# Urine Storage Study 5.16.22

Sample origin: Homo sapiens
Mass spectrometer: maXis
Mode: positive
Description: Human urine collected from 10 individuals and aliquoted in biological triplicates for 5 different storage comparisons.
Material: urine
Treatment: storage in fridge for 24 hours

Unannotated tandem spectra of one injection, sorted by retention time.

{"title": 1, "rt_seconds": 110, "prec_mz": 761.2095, "mz_array": [232.9803,265.1208,287.0995,288.1048,309.0819,573.1797], "intensity_array": [0.085,0.110,1.000,0.147,0.185,0.053]}

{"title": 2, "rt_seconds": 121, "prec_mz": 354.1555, "mz_array": [114.0661,130.0652,144.1017,151.0392,152.0445,163.0412,178.0490,179.0698,181.0896,354.1581], "intensity_array": [0.298,0.041,0.088,1.000,0.089,0.068,0.056,0.030,0.041,0.142]}

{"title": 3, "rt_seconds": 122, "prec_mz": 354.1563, "mz_array": [114.0670,121.0641,130.0664,144.1025,151.0393,152.0428,162.0553,163.0408,178.0853,354.1546], "intensity_array": [0.262,0.036,0.044,0.036,1.000,0.113,0.025,0.054,0.028,0.113]}

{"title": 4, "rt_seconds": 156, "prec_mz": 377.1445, "mz_array": [114.0650,165.0901,172.0878,200.0804,216.0760,243.0879,244.0902,319.1361,320.1371,377.1442], "intensity_array": [0.084,0.053,0.092,0.052,0.060,0.650,0.071,0.573,0.070,1.000]}

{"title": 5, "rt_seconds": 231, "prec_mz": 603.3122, "mz_array": [141.0171,253.1939,283.2049,295.2058,313.2169,314.2210,331.2259,332.2303,428.3012,429.3031], "intensity_array": [0.131,0.143,0.130,0.327,0.381,0.121,0.357,0.128,1.000,0.199]}

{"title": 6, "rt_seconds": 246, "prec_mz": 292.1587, "mz_array": [107.0861,115.0544,116.0579,143.0497,144.0528,159.0442,171.0443,173.0596,201.0550,202.0589], "intensity_array": [0.047,0.402,0.048,0.327,0.066,0.079,0.340,0.134,1.000,0.155]}

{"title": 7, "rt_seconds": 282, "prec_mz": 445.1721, "mz_array": [93.0700,151.1133,152.0728,159.1184,180.1037,209.1181,210.1230,251.1287,251.2023,367.1395], "intensity_array": [0.048,0.059,0.046,0.045,0.082,1.000,0.100,0.158,0.045,0.054]}

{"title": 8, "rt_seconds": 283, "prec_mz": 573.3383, "mz_array": [141.0187,147.1167,161.1329,175.1493,257.2270,258.2300,259.2338,283.2424,284.2466,301.2545], "intensity_array": [0.103,0.033,0.038,0.033,1.000,0.187,0.034,0.298,0.055,0.093]}

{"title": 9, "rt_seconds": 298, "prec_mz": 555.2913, "mz_array": [61.0422,121.1024,255.2117,256.2164,273.2223,274.2247,301.2167,319.2272,320.2313,553.2977], "intensity_array": [0.170,0.172,0.617,0.113,0.765,0.214,0.372,1.000,0.202,0.152]}

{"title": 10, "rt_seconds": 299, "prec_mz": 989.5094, "mz_array": [255.2114,273.2214,274.2243,301.2170,302.2204,319.2274,320.2306,321.2331,337.2375,491.2619], "intensity_array": [0.044,0.147,0.033,0.126,0.033,1.000,0.219,0.025,0.035,0.020]}

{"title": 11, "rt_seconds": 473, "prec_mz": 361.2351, "mz_array": [91.0544,92.0577,268.3011,269.3028,361.2356], "intensity_array": [0.064,0.045,0.188,0.084,1.000]}

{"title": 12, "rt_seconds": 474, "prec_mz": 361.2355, "mz_array": [91.0555,151.0974,268.3004,361.2359], "intensity_array": [0.134,0.037,0.172,1.000]}

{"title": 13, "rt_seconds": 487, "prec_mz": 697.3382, "mz_array": [337.0247,393.0868,525.1804,581.2428,582.2460,583.2480,637.3057,638.3094,659.2875,660.2917], "intensity_array": [0.080,0.167,0.225,1.000,0.290,0.063,0.795,0.290,0.308,0.071]}

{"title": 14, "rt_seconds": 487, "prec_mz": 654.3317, "mz_array": [337.0242,393.0873,525.1796,526.1832,581.2428,582.2466,583.2474,637.3053,638.3093,639.3110], "intensity_array": [0.096,0.206,0.251,0.076,1.000,0.319,0.069,0.691,0.271,0.054]}

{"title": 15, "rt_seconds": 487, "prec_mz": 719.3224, "mz_array": [80.9488,184.0738,185.0801,577.5184,659.2876,660.2903,661.2943,717.2399], "intensity_array": [0.066,0.076,0.033,0.126,1.000,0.354,0.085,0.052]}

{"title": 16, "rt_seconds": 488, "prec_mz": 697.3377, "mz_array": [337.0248,393.0868,525.1794,526.1810,581.2412,582.2456,637.3060,638.3098,659.2867,660.2870], "intensity_array": [0.087,0.220,0.332,0.114,1.000,0.346,0.579,0.229,0.314,0.073]}

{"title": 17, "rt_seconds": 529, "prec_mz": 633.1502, "mz_array": [223.0661,225.0560,285.0136,287.0094,299.0658,301.0634,355.0706,356.0693,357.0681,633.1504], "intensity_array": [0.058,0.046,0.032,0.037,0.043,0.041,0.041,0.051,0.106,1.000]}

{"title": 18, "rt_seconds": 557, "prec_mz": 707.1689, "mz_array": [184.0737,225.0606,285.0092,299.0607,301.0611,355.0685,356.0699,357.0711,358.0674,707.1683], "intensity_array": [0.069,0.046,0.027,0.025,0.026,0.055,0.033,0.067,0.028,1.000]}

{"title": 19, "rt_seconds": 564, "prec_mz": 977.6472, "mz_array": [415.1765,416.1797,471.2375,527.3017,528.3055,581.2363,637.3010,675.3532,693.3624,749.4260], "intensity_array": [0.764,0.242,0.895,1.000,0.320,0.569,0.400,0.293,0.250,0.251]}

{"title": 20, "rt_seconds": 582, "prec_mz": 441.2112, "mz_array": [121.0649,121.1006,177.0860,181.0847,183.0662,193.0847,197.0788,209.0795,239.0851,295.1559], "intensity_array": [0.814,0.500,0.556,0.522,0.629,1.000,0.590,0.949,0.528,0.567]}

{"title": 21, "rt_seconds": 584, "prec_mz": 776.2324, "mz_array": [223.0638,285.0099,299.0630,300.0645,355.0701,356.0697,357.0638,359.0279,371.1009,429.0931], "intensity_array": [0.308,0.301,0.590,0.157,1.000,0.389,0.159,0.472,0.383,0.182]}

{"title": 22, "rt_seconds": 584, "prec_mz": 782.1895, "mz_array": [123.0410,181.0837,184.0735,301.0616,355.0650,356.0754,357.0724,360.0257,419.2039,782.1864], "intensity_array": [0.052,0.077,0.503,0.052,0.090,0.060,0.074,0.055,0.049,1.000]}

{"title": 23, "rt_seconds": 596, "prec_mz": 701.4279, "mz_array": [123.0392,137.0569,181.0858,184.0761,197.0763,209.0792,329.1593,339.2913,340.2928,701.4281], "intensity_array": [0.061,0.095,0.089,0.085,0.083,0.075,0.066,0.144,0.105,1.000]}

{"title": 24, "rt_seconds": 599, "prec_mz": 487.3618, "mz_array": [121.0642,123.0419,133.0863,137.0586,147.0751,165.0909,179.1081,181.0804,267.1241,487.3614], "intensity_array": [0.052,0.135,0.053,0.069,0.059,0.050,0.057,0.095,0.062,1.000]}

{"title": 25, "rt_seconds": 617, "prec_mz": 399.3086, "mz_array": [89.0589,121.0638,123.0411,133.0864,135.1175,165.0894,193.0835,209.0774,271.1516,399.3102], "intensity_array": [0.047,0.159,0.147,0.070,0.057,0.129,0.055,0.118,0.047,1.000]}

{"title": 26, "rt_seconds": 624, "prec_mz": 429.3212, "mz_array": [123.0420,181.0839,195.0982,207.0975,209.0778,237.1073,368.3844,427.3053,429.3187], "intensity_array": [0.124,0.063,0.047,0.054,0.050,0.046,0.046,0.075,1.000]}

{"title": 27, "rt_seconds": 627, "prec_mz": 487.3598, "mz_array": [114.0647,123.0409,123.0820,137.0568,139.0714,181.0833,209.0788,223.0953,485.3887,487.3611], "intensity_array": [0.063,0.077,0.046,0.043,0.043,0.045,0.062,0.077,0.048,1.000]}

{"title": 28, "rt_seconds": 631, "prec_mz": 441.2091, "mz_array": [121.0665,123.0412,133.0867,197.0756,207.0958,209.0783,237.1083,255.1201,439.1905,439.2326], "intensity_array": [0.708,1.000,0.638,0.470,0.406,0.530,0.795,0.470,0.440,0.527]}

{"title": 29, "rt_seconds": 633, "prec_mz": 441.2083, "mz_array": [121.0636,123.0417,133.0842,177.0892,183.0653,197.0768,239.1514,255.1201,311.1501,439.2357], "intensity_array": [1.000,0.779,0.500,0.545,0.496,0.574,0.492,0.512,0.422,0.574]}

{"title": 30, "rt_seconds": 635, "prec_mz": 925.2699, "mz_array": [223.0639,281.0515,299.0640,355.0698,356.0717,357.0717,359.0320,371.1037,429.0891,445.1220], "intensity_array": [0.302,0.145,0.264,1.000,0.379,0.204,0.253,0.287,0.151,0.158]}

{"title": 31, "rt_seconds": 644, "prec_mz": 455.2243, "mz_array": [123.0427,133.0892,179.0674,181.0866,197.0793,209.0763,251.0900,267.1243,295.1536,307.1460], "intensity_array": [0.680,0.525,0.635,1.000,0.563,0.900,0.497,0.668,0.663,0.514]}

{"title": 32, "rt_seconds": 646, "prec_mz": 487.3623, "mz_array": [86.0953,97.0658,123.0430,137.0580,163.0735,209.0788,233.1913,267.1161,431.3559,487.3609], "intensity_array": [0.046,0.046,0.043,0.059,0.039,0.064,0.066,0.041,0.041,1.000]}

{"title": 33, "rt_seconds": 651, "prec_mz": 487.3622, "mz_array": [123.0423,181.0846,183.0609,197.0783,209.0787,209.1189,223.0996,233.1858,485.3968,487.3601], "intensity_array": [0.064,0.053,0.042,0.062,0.061,0.037,0.047,0.039,0.041,1.000]}

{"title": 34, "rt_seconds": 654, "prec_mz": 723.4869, "mz_array": [495.2668,496.2693,551.3287,552.3331,607.3915,608.3949,663.4551,664.4589,685.4360,686.4394], "intensity_array": [0.482,0.151,0.573,0.204,0.509,0.217,0.401,0.173,1.000,0.317]}

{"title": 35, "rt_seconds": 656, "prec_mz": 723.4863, "mz_array": [495.2666,496.2682,551.3286,552.3331,607.3903,608.3945,663.4548,664.4576,685.4359,686.4392], "intensity_array": [0.502,0.113,0.433,0.165,0.391,0.177,0.263,0.116,1.000,0.332]}

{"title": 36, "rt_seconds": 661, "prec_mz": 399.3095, "mz_array": [114.0661,121.0657,123.0434,165.0934,207.1009,209.0805,210.0807,233.1892,397.2597,399.3095], "intensity_array": [0.047,0.179,0.145,0.051,0.074,0.082,0.048,0.049,0.050,1.000]}

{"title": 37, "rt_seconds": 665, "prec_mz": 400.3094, "mz_array": [121.0662,123.0415,147.0831,165.0937,183.0647,227.1291,233.1909,271.1528,281.1340,400.3114], "intensity_array": [0.580,0.373,0.231,0.362,0.297,0.357,0.252,0.276,0.247,1.000]}

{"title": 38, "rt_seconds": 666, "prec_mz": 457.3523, "mz_array": [123.0431,137.0565,181.0859,183.0656,197.0776,235.1329,237.1136,255.1196,455.2619,457.3539], "intensity_array": [0.115,0.096,0.109,0.059,0.127,0.057,0.085,0.055,0.084,1.000]}

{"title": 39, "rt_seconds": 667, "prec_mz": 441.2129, "mz_array": [121.0635,123.0426,133.0857,165.0905,181.0837,193.0871,197.0798,209.0770,223.0975,235.1363], "intensity_array": [0.439,1.000,0.414,0.317,0.364,0.367,0.306,0.347,0.342,0.306]}

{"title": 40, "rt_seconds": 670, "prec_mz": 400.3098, "mz_array": [114.0658,121.0668,123.0412,137.0582,211.0926,227.1312,237.1070,271.1566,400.3120], "intensity_array": [0.218,0.815,0.528,0.200,0.210,0.213,0.218,0.562,1.000]}

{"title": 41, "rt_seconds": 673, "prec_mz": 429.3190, "mz_array": [114.0684,123.0426,209.0794,427.3017,429.3197], "intensity_array": [0.065,0.095,0.054,0.115,1.000]}

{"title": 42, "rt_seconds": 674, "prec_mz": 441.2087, "mz_array": [121.0623,123.0418,133.0853,183.0634,195.0980,207.1002,209.0770,223.0951,237.1069,439.2351], "intensity_array": [0.572,0.542,0.385,0.438,0.388,0.358,0.415,0.371,1.000,0.495]}

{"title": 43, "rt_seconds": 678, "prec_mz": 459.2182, "mz_array": [123.0410,137.0531,138.0641,197.0800,237.1083,269.1346,403.2864,457.2376,457.3478], "intensity_array": [0.221,0.058,0.062,0.114,0.075,0.071,0.053,0.066,1.000]}

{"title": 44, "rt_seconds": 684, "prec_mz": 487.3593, "mz_array": [165.0879,181.0851,193.0805,195.0985,209.0780,233.1858,283.1132,431.3409,487.3582], "intensity_array": [0.080,0.052,0.040,0.040,0.045,0.039,0.043,0.044,1.000]}

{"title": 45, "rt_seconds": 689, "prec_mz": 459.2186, "mz_array": [123.0414,179.0659,181.0864,197.0755,255.1247,269.1348,457.3505], "intensity_array": [0.119,0.062,0.056,0.067,0.083,0.055,1.000]}

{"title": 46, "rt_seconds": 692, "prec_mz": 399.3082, "mz_array": [121.0646,123.0413,165.0916,183.0625,209.0775,233.1934,255.1150,267.1140,397.1886,399.3072], "intensity_array": [0.122,0.081,0.048,0.051,0.083,0.058,0.054,0.052,0.049,1.000]}

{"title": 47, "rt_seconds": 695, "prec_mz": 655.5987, "mz_array": [123.0405,179.0682,181.0793,223.0919,251.1225,277.1346,279.1601,653.5482,655.5983], "intensity_array": [0.081,0.069,0.060,0.058,0.045,0.065,0.051,0.047,1.000]}

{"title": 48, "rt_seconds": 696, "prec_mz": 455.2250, "mz_array": [123.0416,137.0575,177.0910,181.0840,197.0802,207.1001,209.0791,267.1175,453.2063,453.3570], "intensity_array": [0.895,0.485,0.555,0.540,0.650,0.535,1.000,0.695,0.660,0.655]}

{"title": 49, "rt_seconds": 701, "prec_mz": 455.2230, "mz_array": [123.0424,165.0529,181.0852,197.0765,207.1001,237.1074,267.1178,295.1485,323.1473,453.3498], "intensity_array": [1.000,0.765,0.448,0.519,0.465,0.628,0.891,0.983,0.486,0.558]}

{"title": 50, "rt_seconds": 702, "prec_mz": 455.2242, "mz_array": [123.0415,124.0517,139.0786,195.0979,209.0806,223.0996,249.1056,267.1211,295.1536,325.1603], "intensity_array": [0.699,0.498,0.502,1.000,0.608,0.744,0.538,0.498,0.488,0.518]}

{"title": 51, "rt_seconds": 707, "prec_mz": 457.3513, "mz_array": [123.0404,165.0525,181.0817,195.0980,197.0767,209.0799,255.1219,457.3503], "intensity_array": [0.140,0.056,0.061,0.062,0.074,0.063,0.050,1.000]}

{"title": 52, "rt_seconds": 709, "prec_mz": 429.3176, "mz_array": [123.0426,197.0767,209.0760,297.1293,429.3201], "intensity_array": [0.080,0.074,0.053,0.052,1.000]}

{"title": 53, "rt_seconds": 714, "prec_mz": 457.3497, "mz_array": [109.1020,123.0435,181.0850,183.0642,221.1127,267.1189,455.3437,457.3495], "intensity_array": [0.044,0.079,0.065,0.077,0.052,0.062,0.047,1.000]}

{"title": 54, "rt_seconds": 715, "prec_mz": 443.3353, "mz_array": [121.0634,123.0427,137.0559,165.0904,181.0831,195.1000,197.0792,283.1151,311.1487,443.3354], "intensity_array": [0.061,0.106,0.055,0.032,0.039,0.041,0.036,0.039,0.034,1.000]}

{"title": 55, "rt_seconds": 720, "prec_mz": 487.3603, "mz_array": [123.0420,181.0835,197.0757,239.0909,255.1120,281.0998,283.1177,341.1615,487.3615], "intensity_array": [0.038,0.092,0.050,0.034,0.032,0.033,0.032,0.033,1.000]}

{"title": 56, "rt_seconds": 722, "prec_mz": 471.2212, "mz_array": [123.0454,137.0580,181.0807,209.0783,211.0906,223.0928,265.1011,311.1777,323.1525,469.2427], "intensity_array": [0.567,0.517,0.378,1.000,0.466,0.386,0.374,0.391,0.370,0.471]}

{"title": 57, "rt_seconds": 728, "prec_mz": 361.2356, "mz_array": [90.9773,158.9630,226.9541,361.2352], "intensity_array": [0.200,0.118,0.033,1.000]}
